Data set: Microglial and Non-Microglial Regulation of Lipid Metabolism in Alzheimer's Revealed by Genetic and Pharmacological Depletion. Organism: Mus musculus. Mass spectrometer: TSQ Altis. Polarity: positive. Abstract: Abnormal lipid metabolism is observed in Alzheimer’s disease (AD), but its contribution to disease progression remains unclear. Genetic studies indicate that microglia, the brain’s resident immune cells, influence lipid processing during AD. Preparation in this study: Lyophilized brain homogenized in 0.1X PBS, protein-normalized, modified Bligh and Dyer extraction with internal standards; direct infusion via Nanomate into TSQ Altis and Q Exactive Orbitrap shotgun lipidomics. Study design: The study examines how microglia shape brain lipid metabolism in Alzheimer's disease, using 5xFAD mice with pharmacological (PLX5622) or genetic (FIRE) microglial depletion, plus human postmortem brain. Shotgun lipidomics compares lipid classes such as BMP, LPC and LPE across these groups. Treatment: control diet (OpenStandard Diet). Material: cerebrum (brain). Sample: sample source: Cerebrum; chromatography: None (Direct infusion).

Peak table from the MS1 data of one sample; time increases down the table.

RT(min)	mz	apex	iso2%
0.03	532.4	6.5e5	-
0.07	554.8	2.1e5	-
0.13	760.5	1.6e7	-
0.13	734.5	8.9e6	-
0.13	674.4	6.0e6	10
0.13	810.6	3.2e6	-
0.18	761.5	7.7e6	-
0.37	680.4	2.1e6	8
0.37	631.5	3.0e5	-
0.37	632.5	2.1e5	-
0.43	661.3	2.6e5	-
0.43	660.5	1.8e5	-
0.45	612.1	2.7e5	-
0.45	613.4	1.7e5	-
0.70	735.5	5.5e5	-
0.80	734.5	1.3e6	-
5.02	977.6	3.7e5	-
5.02	609.6	3.7e5	-
5.02	985.0	2.2e5	-
5.02	902.3	1.8e5	-
5.04	723.6	8.1e5	-
5.04	805.6	5.0e5	-
5.04	980.5	3.8e5	-
5.04	858.9	3.3e5	-
5.04	885.5	3.2e5	-
5.04	903.7	3.0e5	-
5.04	897.4	2.7e5	-
5.04	726.5	2.6e5	-
5.04	862.4	2.6e5	-
5.04	657.6	2.5e5	-
5.04	945.8	2.4e5	-
5.04	658.5	2.3e5	-
5.04	922.5	2.3e5	-
5.04	934.7	2.2e5	-
5.04	988.0	2.2e5	-
5.04	998.4	2.1e5	-
5.04	627.1	2.0e5	-
5.04	871.4	2.0e5	-
5.04	649.3	2.0e5	-
5.04	966.7	2.0e5	-
5.04	624.4	2.0e5	-
5.04	971.3	2.0e5	-
5.04	956.8	1.8e5	-
5.04	964.5	1.8e5	-
5.04	965.3	1.8e5	-
5.04	970.4	1.7e5	-
5.04	908.7	1.7e5	-
5.04	987.1	1.7e5	-
5.05	939.6	3.8e5	-
5.05	730.2	3.3e5	-
5.05	619.0	2.8e5	-
5.05	677.1	2.2e5	-
5.05	961.8	2.0e5	-
5.05	910.4	1.8e5	-
5.05	655.6	1.8e5	-
5.05	664.9	1.7e5	-
5.06	674.2	1.0e6	-
5.06	986.6	2.5e5	-
5.06	846.1	2.4e5	-
5.06	867.3	2.3e5	-
5.06	688.7	2.2e5	-
5.06	979.9	2.0e5	-
5.06	973.8	1.8e5	-
5.06	716.0	1.8e5	-
5.08	865.6	4.8e5	-
5.08	864.7	4.0e5	-
5.08	892.6	2.3e5	-
5.08	613.8	1.9e5	-
5.09	822.3	3.0e5	-
5.09	828.3	2.8e5	-
5.09	968.5	2.0e5	-
5.09	907.1	1.8e5	-
5.09	923.4	1.7e5	-
5.10	936.1	2.9e5	-
5.10	940.4	2.5e5	-
5.10	997.2	2.4e5	-
5.10	899.0	2.4e5	-
5.10	677.5	2.2e5	-
5.10	998.9	2.0e5	-
5.10	881.0	1.9e5	-
5.10	891.1	1.8e5	-
5.12	699.5	3.7e5	-
5.12	698.5	3.5e5	-
5.12	855.5	3.3e5	-
5.12	672.9	3.1e5	-
5.12	929.8	2.4e5	-
5.12	946.7	2.2e5	-
5.12	611.1	2.0e5	-
5.12	989.4	2.0e5	-
5.12	886.1	1.9e5	-
5.12	934.0	1.8e5	-
5.12	711.9	1.7e5	-
5.13	750.9	3.7e5	-
5.13	883.9	3.3e5	-
5.13	655.3	3.1e5	-
5.13	719.4	2.8e5	-
5.13	912.8	2.5e5	-
5.13	880.5	2.5e5	-
5.13	888.2	2.5e5	-
5.13	685.6	2.5e5	-
